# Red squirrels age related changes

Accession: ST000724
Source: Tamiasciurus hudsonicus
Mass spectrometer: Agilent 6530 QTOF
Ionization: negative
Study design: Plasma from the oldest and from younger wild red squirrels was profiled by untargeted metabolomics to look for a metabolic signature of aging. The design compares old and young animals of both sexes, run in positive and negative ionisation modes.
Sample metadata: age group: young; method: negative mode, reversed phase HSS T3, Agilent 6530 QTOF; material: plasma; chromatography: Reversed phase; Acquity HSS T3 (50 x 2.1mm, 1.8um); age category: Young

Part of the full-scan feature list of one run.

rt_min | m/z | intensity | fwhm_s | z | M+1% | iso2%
26.75 | 184.907 | 1.5e3 | 14 | - | - | -
26.75 | 233.029 | 1.0e3 | 38 | - | - | -
26.76 | 249.844 | 1.5e3 | 12 | - | - | -
26.77 | 138.894 | 1.8e3 | 9 | - | - | -
26.77 | 629.491 | 1.3e3 | 6 | 1 | 58 | 49
26.78 | 871.541 | 1.6e3 | 41 | - | - | -
26.78 | 362.943 | 1.0e3 | 4 | - | - | -
26.81 | 199.851 | 1.7e3 | 30 | - | - | -
26.81 | 860.633 | 4.0e3 | 12 | - | - | -
26.82 | 861.612 | 2.3e3 | 8 | - | - | -
26.82 | 928.624 | 1.4e3 | 14 | 1 | 56 | -
26.82 | 268.850 | 1.2e3 | 10 | - | - | -
26.82 | 203.885 | 1.0e3 | 61 | - | - | -
26.83 | 173.929 | 5.4e3 | 89 | - | - | -
26.83 | 642.559 | 2.0e3 | 8 | 1 | 45 | 48
26.83 | 652.587 | 1.0e3 | 7 | 1 | 55 | -
26.84 | 738.533 | 3.0e3 | 8 | 1 | 50 | -
26.84 | 184.907 | 1.2e3 | 11 | - | - | -
26.85 | 362.947 | 1.5e3 | 5 | 1 | 33 | -
26.85 | 968.766 | 1.0e3 | 17 | - | - | -
26.86 | 201.882 | 1.2e3 | 7 | - | - | -
26.86 | 780.592 | 1.1e3 | 7 | - | - | -
26.88 | 847.612 | 1.1e3 | 4 | - | - | -
26.89 | 172.870 | 1.0e3 | 18 | - | - | -
26.90 | 796.577 | 6.0e3 | 6 | 1 | 53 | 27
26.90 | 700.602 | 2.1e3 | 6 | 1 | 38 | 47
26.90 | 268.848 | 1.1e3 | 27 | - | - | -
26.90 | 117.026 | 9.9e2 | 103 | - | - | -
26.91 | 164.922 | 1.7e3 | 8 | - | - | -
26.91 | 174.880 | 1.2e3 | 15 | - | - | -
26.92 | 599.320 | 3.5e3 | 20 | 1 | 27 | -
26.96 | 756.591 | 1.4e3 | 8 | 1 | 64 | -
26.99 | 164.925 | 1.9e3 | 6 | - | - | -
27.00 | 199.853 | 1.5e3 | 5 | - | - | -
27.00 | 193.856 | 1.0e3 | 26 | - | - | -
27.01 | 145.032 | 1.2e3 | 100 | - | - | -
27.02 | 249.844 | 1.9e3 | 17 | - | - | -
27.03 | 102.940 | 3.4e3 | 8 | - | - | -
27.04 | 183.856 | 1.7e3 | 81 | - | - | -
27.04 | 184.912 | 1.3e3 | 8 | - | - | -
27.06 | 174.883 | 1.2e3 | 4 | - | - | -
27.07 | 259.872 | 1.8e3 | 78 | - | - | -
27.10 | 665.535 | 1.3e3 | 6 | 1 | 52 | -
27.11 | 655.507 | 3.8e3 | 7 | 1 | 50 | 41
27.12 | 149.922 | 1.1e3 | 7 | - | - | -
27.12 | 209.833 | 1.1e3 | 66 | - | - | -
27.13 | 303.901 | 1.0e3 | 5 | - | - | -
27.14 | 174.881 | 1.1e3 | 6 | - | - | -
27.15 | 203.972 | 1.2e3 | 47 | - | - | -
27.15 | 903.636 | 1.1e3 | 9 | 1 | 64 | -
27.16 | 835.647 | 2.3e3 | 8 | - | - | -
27.16 | 231.930 | 1.2e3 | 40 | - | - | -
27.16 | 303.898 | 1.1e3 | 46 | - | - | -
27.16 | 913.663 | 3.1e3 | 9 | 1 | 54 | 21
27.16 | 164.923 | 1.8e3 | 26 | - | - | -
27.16 | 138.894 | 1.5e3 | 30 | - | - | -
27.18 | 981.651 | 1.4e3 | 8 | 1 | 62 | 32
27.18 | 289.918 | 1.3e3 | 28 | - | - | -
27.18 | 184.908 | 1.3e3 | 11 | - | - | -
27.18 | 836.650 | 1.2e3 | 8 | - | - | -
27.19 | 931.615 | 1.1e3 | 8 | 1 | 69 | -
27.19 | 837.646 | 1.1e3 | 8 | - | - | -
27.21 | 193.857 | 1.0e3 | 25 | - | - | -
27.21 | 197.808 | 9.9e2 | 17 | - | - | -
27.24 | 102.933 | 2.9e3 | 6 | - | - | -
27.25 | 102.954 | 2.2e3 | 6 | - | - | -
27.25 | 249.846 | 1.1e3 | 6 | - | - | -
27.25 | 174.878 | 1.1e3 | 6 | - | - | -
27.26 | 130.878 | 1.0e3 | 35 | - | - | -
27.28 | 848.561 | 1.0e3 | 3 | - | - | -
27.30 | 847.546 | 1.8e3 | 47 | - | - | -
27.31 | 910.657 | 1.8e3 | 8 | - | - | -
27.31 | 249.843 | 1.5e3 | 44 | - | - | -
27.31 | 201.884 | 1.4e3 | 26 | - | - | -
27.33 | 284.878 | 2.2e3 | 77 | - | - | -
27.33 | 910.651 | 1.7e3 | 10 | 1 | 67 | 30
27.35 | 188.903 | 1.7e3 | 152 | - | - | -
27.36 | 218.957 | 1.5e3 | 40 | - | - | -
27.40 | 138.898 | 1.1e3 | 4 | - | - | -
27.41 | 174.881 | 1.3e3 | 43 | - | - | -
27.41 | 135.896 | 1.5e3 | 61 | - | - | -
27.42 | 742.540 | 1.8e3 | 46 | - | - | -
27.43 | 864.571 | 1.9e3 | 18 | - | - | -
27.43 | 942.632 | 1.1e3 | 8 | 1 | 74 | 75
27.44 | 886.648 | 3.7e3 | 8 | 1 | 58 | -
27.44 | 786.581 | 1.2e3 | 9 | - | - | -
27.45 | 954.639 | 1.1e3 | 9 | - | - | -
27.46 | 688.604 | 1.5e3 | 5 | 1 | 65 | 59
27.46 | 784.576 | 5.9e3 | 9 | 1 | 61 | -
27.46 | 688.599 | 1.9e3 | 8 | 1 | 51 | 47
27.46 | 278.875 | 1.1e3 | 23 | - | - | -
27.46 | 698.628 | 9.9e2 | 7 | 1 | 51 | -
27.50 | 201.883 | 1.1e3 | 9 | - | - | -
27.55 | 231.870 | 9.9e2 | 59 | - | - | -
27.56 | 138.894 | 1.6e3 | 20 | - | - | -
27.56 | 886.556 | 1.2e3 | 8 | - | - | -
27.56 | 750.557 | 1.1e3 | 6 | - | - | -
27.57 | 666.605 | 5.2e3 | 7 | 1 | 47 | -
27.61 | 218.958 | 1.5e3 | 17 | - | - | -
27.61 | 888.572 | 1.5e3 | 27 | - | - | -
